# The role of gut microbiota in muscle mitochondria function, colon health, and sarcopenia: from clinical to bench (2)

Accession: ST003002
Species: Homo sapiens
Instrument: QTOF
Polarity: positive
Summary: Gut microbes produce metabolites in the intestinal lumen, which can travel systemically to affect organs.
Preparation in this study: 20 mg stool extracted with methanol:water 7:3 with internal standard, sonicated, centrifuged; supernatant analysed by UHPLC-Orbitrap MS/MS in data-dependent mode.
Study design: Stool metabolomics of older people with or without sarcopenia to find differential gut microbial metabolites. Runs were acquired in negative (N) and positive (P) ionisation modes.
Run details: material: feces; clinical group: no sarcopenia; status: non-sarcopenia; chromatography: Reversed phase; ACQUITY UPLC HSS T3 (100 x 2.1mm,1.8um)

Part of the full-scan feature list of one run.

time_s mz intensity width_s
110 282.1 7.3e2 3
110 335.1 5.7e2 9
110 143.1 5.3e2 6
110 211.1 3.9e2 5
110 148.1 3.2e2 3
111 125.0 6.8e2 8
111 236.1 5.1e2 5
111 314.2 4.8e2 3
111 254.1 4.2e2 3
111 61.5 3.1e2 8
111 205.1 1.1e3 5
111 250.1 8.6e2 4
111 189.1 7.7e2 5
111 213.1 7.3e2 5
111 185.1 5.4e2 4
111 289.9 4.6e2 87
111 475.1 4.1e2 15
111 139.1 4.0e2 7
112 559.3 1.8e3 10
112 233.1 1.1e3 4
112 151.1 1.1e3 3
112 162.1 7.1e2 5
112 643.2 6.3e2 7
112 132.1 5.7e2 11
112 385.1 5.5e2 5
112 285.1 2.3e2 2
112 127.0 1.6e3 3
112 94.0 3.9e2 29
112 215.1 3.5e2 3
112 84.1 3.5e2 2
112 271.1 3.1e2 4
113 203.1 1.1e3 2
113 261.1 8.1e2 4
113 133.1 7.6e2 2
113 243.1 6.1e2 6
113 349.1 5.5e2 2
113 368.1 3.9e2 3
113 309.2 3.1e2 3
113 227.1 5.9e2 8
113 151.1 5.4e2 3
113 154.0 5.1e2 78
113 83.0 4.7e2 4
113 272.9 3.9e2 14
113 306.1 3.6e2 2
113 109.0 2.8e2 4
114 387.1 1.2e3 5
114 125.0 7.1e2 3
114 409.2 4.9e2 5
114 255.1 3.7e2 4
114 78.0 3.7e2 10
114 382.2 4.7e2 5
114 445.1 4.2e2 3
114 265.1 4.0e2 3
114 266.1 3.5e2 3
114 187.1 2.7e2 4
115 308.2 3.9e2 3
115 331.9 3.7e2 28
115 249.1 3.5e2 3
115 240.1 3.2e2 8
115 97.0 4.7e2 7
115 290.2 4.1e2 2
115 229.1 3.5e2 5
115 155.1 3.4e2 4
115 456.2 3.2e2 2
116 205.1 5.0e2 5
116 129.0 3.2e2 3
116 237.1 4.6e2 4
116 297.2 4.5e2 4
116 273.0 4.5e2 3
117 200.0 9.0e2 3
117 199.1 8.7e2 3
117 239.1 7.6e2 5
117 82.1 4.2e2 4
117 197.1 3.6e2 8
117 198.0 1.3e3 3
117 84.1 6.9e2 6
117 188.0 4.5e2 3
117 282.2 4.2e2 2
117 69.5 3.8e2 29
117 391.2 3.1e2 3
118 217.1 1.9e3 2
118 199.1 1.5e3 3
118 113.0 6.3e2 5
118 390.7 5.9e2 6
118 302.2 3.8e2 3
118 385.1 3.2e2 3
118 101.1 1.8e3 4
118 239.1 1.3e3 3
118 152.1 5.2e2 3
118 213.1 4.9e2 7
118 97.0 4.0e2 7
118 132.1 3.4e2 5
119 71.0 8.8e2 8
119 332.1 7.2e2 4
119 252.1 5.5e2 2
119 113.1 3.4e2 3
119 194.1 8.2e2 3
119 325.1 5.7e2 2
119 304.2 5.1e2 4
119 61.5 2.8e2 5
120 125.0 4.8e2 5
120 448.2 4.3e2 4
120 223.1 2.9e2 3
120 633.3 9.3e2 10
120 109.0 4.2e2 9
120 451.2 4.1e2 6
120 158.1 2.7e2 3
121 101.1 1.1e3 4
121 211.1 9.4e2 4
121 118.1 5.1e2 3
121 221.1 4.6e2 8
121 289.1 3.5e2 5
121 298.1 3.5e2 3
121 240.1 3.2e2 3
121 191.0 3.1e2 4
121 171.0 1.5e3 3
121 160.1 1.1e3 4
121 501.2 8.1e2 3
121 267.2 7.1e2 3
121 279.1 5.2e2 15
121 285.1 5.1e2 6
121 142.1 4.9e2 3
121 133.1 4.3e2 2
121 212.0 3.0e2 3
122 246.0 6.3e2 5
122 393.2 5.7e2 3
122 233.1 4.9e2 2
122 264.1 4.7e2 2
122 155.1 4.5e2 4
122 213.1 4.3e2 2
122 366.1 3.9e2 4
122 177.0 3.6e2 3
122 407.2 3.4e2 3
122 235.1 3.1e2 4
122 232.2 2.9e2 4
122 129.5 4.0e2 2
123 297.1 1.1e3 4
123 84.1 1.1e3 6
123 196.1 1.0e3 4
123 71.0 8.0e2 7
123 53.0 6.3e2 62
123 102.1 4.2e2 2
123 185.2 1.9e3 3
123 258.1 1.3e3 3
123 202.1 1.2e3 3
123 146.1 9.5e2 3
123 173.2 7.4e2 3
123 184.1 7.4e2 3
123 191.0 3.8e2 5
123 91.0 3.4e2 11
124 295.2 1.2e3 5
124 90.1 7.3e2 3
124 371.2 3.9e2 14
124 354.2 1.8e3 4
124 467.2 1.7e3 13
124 236.1 6.7e2 4
124 394.2 4.7e2 17
124 707.3 4.6e2 10
124 234.1 3.0e2 3
124 78.0 2.9e2 3
125 160.1 1.0e3 6
125 269.2 9.7e2 4
125 144.1 3.6e2 15
125 187.1 3.0e2 11
125 306.1 5.5e2 8
125 382.2 5.2e2 3
125 209.1 3.5e2 4
125 169.1 3.4e2 2
125 127.1 3.4e2 2
126 187.1 1.0e3 79
126 114.1 4.5e2 5
126 116.1 3.2e2 2
126 254.1 4.6e2 11
127 157.1 1.1e3 3
127 285.2 2.7e2 2
127 407.2 4.5e2 2
127 218.1 4.2e2 5
127 81.9 2.8e2 4
128 327.0 1.1e3 3
128 175.0 7.4e2 71
128 619.2 5.0e2 31
128 145.1 4.5e2 5
128 197.1 4.1e2 10
128 97.0 3.7e2 7
128 271.1 1.8e3 3
128 293.1 1.1e3 3
128 85.0 9.4e2 3
128 109.0 5.7e2 3
129 298.2 6.7e2 3
129 350.1 5.8e2 4
129 191.0 4.1e2 46
129 253.1 3.3e2 5
129 84.1 6.6e2 2
129 701.3 5.1e2 8
129 81.1 4.5e2 25
129 375.2 4.0e2 3
129 259.1 3.6e2 3
129 170.1 2.8e2 2
130 185.1 1.2e3 2
130 236.1 7.2e2 4
130 125.0 4.9e2 11
130 253.2 4.3e2 2
130 235.1 3.3e2 2
130 138.1 2.8e2 6
130 72.1 8.0e2 9
130 190.0 3.0e2 3
131 417.1 1.2e3 5
131 238.1 9.9e2 5
131 84.1 8.9e2 3
131 185.1 7.5e2 4
131 169.1 4.3e2 7
131 260.0 3.7e2 4
131 200.0 3.4e2 9
131 541.2 8.0e2 13
132 230.1 1.4e3 4
132 174.1 9.6e2 7
132 421.2 8.7e2 4
132 125.0 4.2e2 4
132 155.1 5.3e2 5
132 241.1 4.8e2 8
132 289.1 3.6e2 6
132 129.0 3.0e2 4
133 83.0 1.2e3 3
133 103.0 8.8e2 3
133 277.1 7.0e2 3
133 127.1 6.2e2 6
133 196.1 6.0e2 3
133 141.0 5.5e2 11
133 116.1 4.3e2 20
133 193.1 3.0e2 6
133 175.1 1.2e3 3
133 366.1 1.0e3 3
133 148.1 9.4e2 3
133 171.1 7.3e2 3
133 219.1 4.5e2 3
133 371.1 3.8e2 4
133 133.0 2.8e2 11
133 183.1 2.7e2 4
134 334.2 3.7e2 4
134 617.2 3.6e2 20
134 134.0 2.8e2 3
134 263.1 2.7e2 4
134 225.1 9.8e2 7
134 291.1 7.7e2 2
134 204.1 5.2e2 7
134 302.1 4.8e2 3
134 244.1 4.4e2 7
135 157.1 1.8e3 3
135 311.1 1.6e3 3
135 71.0 8.7e2 31
135 227.1 5.3e2 2
135 233.1 3.8e2 2
135 126.1 1.0e3 3
135 288.1 8.1e2 5
135 496.2 6.0e2 2
135 143.1 4.1e2 4
135 134.0 4.0e2 2
135 363.2 3.7e2 4
136 229.2 9.7e2 15
136 471.1 3.3e2 6
136 162.1 9.3e2 4
136 208.1 8.2e2 4
137 253.1 1.0e3 3
137 450.2 9.6e2 4
137 123.0 6.4e2 88
137 168.0 1.5e3 3
137 295.1 1.5e3 3
137 455.1 1.2e3 17
137 259.2 6.2e2 3
138 143.0 8.2e2 5
138 199.1 5.2e2 31
138 81.1 4.4e2 3
138 201.1 4.2e2 6
138 341.1 3.3e2 3
138 97.0 2.4e2 3
138 207.1 1.6e3 3
138 123.0 1.2e3 3
138 223.1 1.1e3 7
138 263.1 1.0e3 2
138 216.1 1.0e3 4
138 122.1 9.0e2 3
138 253.1 8.6e2 3
138 254.1 7.7e2 2
138 153.1 5.4e2 18
138 615.3 5.2e2 10
138 265.1 4.6e2 3
138 113.1 4.5e2 10
138 79.1 3.7e2 5
139 194.1 7.5e2 5
139 278.1 4.7e2 3
139 269.1 1.4e3 3
139 192.1 1.4e3 4
139 197.1 1.2e3 3
139 295.1 9.0e2 2
139 306.1 7.2e2 4
139 255.1 5.1e2 16
139 289.1 4.3e2 6
139 125.0 4.2e2 5
139 241.1 3.8e2 12
139 132.1 3.5e2 5
139 69.5 3.4e2 6
140 323.2 1.6e3 4
140 421.2 1.5e3 3
140 459.1 1.5e3 5
140 366.1 1.1e3 4
140 155.1 7.3e2 5
140 454.2 4.7e2 15
140 367.1 4.5e2 2
140 378.1 3.9e2 3
140 303.1 3.3e2 5
141 153.1 8.0e2 4
141 150.1 5.9e2 5
141 218.1 5.9e2 3
141 191.1 1.5e3 3
141 407.2 9.2e2 3
141 289.1 4.6e2 8
141 139.1 4.0e2 23
141 232.1 3.9e2 3
141 283.2 3.7e2 2
142 245.1 1.3e3 2
142 539.2 9.4e2 15
142 227.1 4.2e2 4
142 474.1 2.9e2 10
142 701.3 6.0e2 8
142 132.1 4.0e2 3
142 57.0 4.0e2 28
142 236.1 3.4e2 3
142 130.1 3.4e2 2
143 146.1 7.7e2 4
143 133.1 6.8e2 4
143 291.1 6.2e2 4
143 141.0 5.2e2 12
143 221.1 2.7e2 5
143 385.1 1.1e3 3
143 89.1 6.9e2 2
143 254.2 5.0e2 2
143 159.1 4.4e2 5
143 143.1 3.7e2 3
143 172.0 2.7e2 3
144 146.1 4.9e2 6
144 423.2 4.3e2 2
144 260.0 4.2e2 2
144 94.0 2.8e2 11
144 185.0 1.1e3 3
144 350.1 9.3e2 3
144 225.1 3.6e2 3
145 268.2 5.5e2 5
145 153.1 6.8e2 2
145 354.2 6.1e2 3
145 311.1 5.8e2 3
145 118.1 5.3e2 5
145 213.1 4.4e2 13
145 91.0 4.0e2 29
145 165.1 3.8e2 5
146 119.1 5.3e2 3
146 91.1 3.8e2 3
146 279.2 9.2e2 3
146 173.0 5.6e2 3
146 139.1 4.9e2 13
146 435.2 4.8e2 2
146 195.1 4.7e2 9
146 228.2 4.6e2 2
147 430.2 7.6e2 2
147 347.1 6.7e2 2
147 169.1 5.2e2 15
147 125.0 3.9e2 7
147 293.1 1.5e3 3
147 251.1 5.5e2 10
147 127.1 4.9e2 15
148 201.1 9.8e2 3
148 144.0 2.0e3 3
148 237.2 1.0e3 4
148 231.1 9.1e2 4
148 232.1 6.9e2 3
148 254.2 3.4e2 2
149 459.1 1.3e3 11
149 103.1 9.6e2 4
149 209.2 5.2e2 3
149 186.1 4.1e2 3
149 109.0 2.8e2 7
150 192.1 5.5e2 5
150 69.1 3.7e2 3
150 153.1 6.9e2 5
150 127.1 3.6e2 3
151 303.2 7.4e2 3
151 125.0 4.3e2 31
151 237.2 3.6e2 2
152 196.1 1.2e3 3
152 174.1 1.1e3 2
152 377.2 3.8e2 5
152 72.1 3.6e2 6
152 225.1 3.1e2 2
152 160.1 1.1e3 2
152 407.2 1.1e3 1
152 183.1 4.7e2 12
152 155.1 3.9e2 3
152 130.1 2.3e2 3
153 264.2 4.8e2 3
153 272.9 3.9e2 55
153 259.1 3.3e2 2
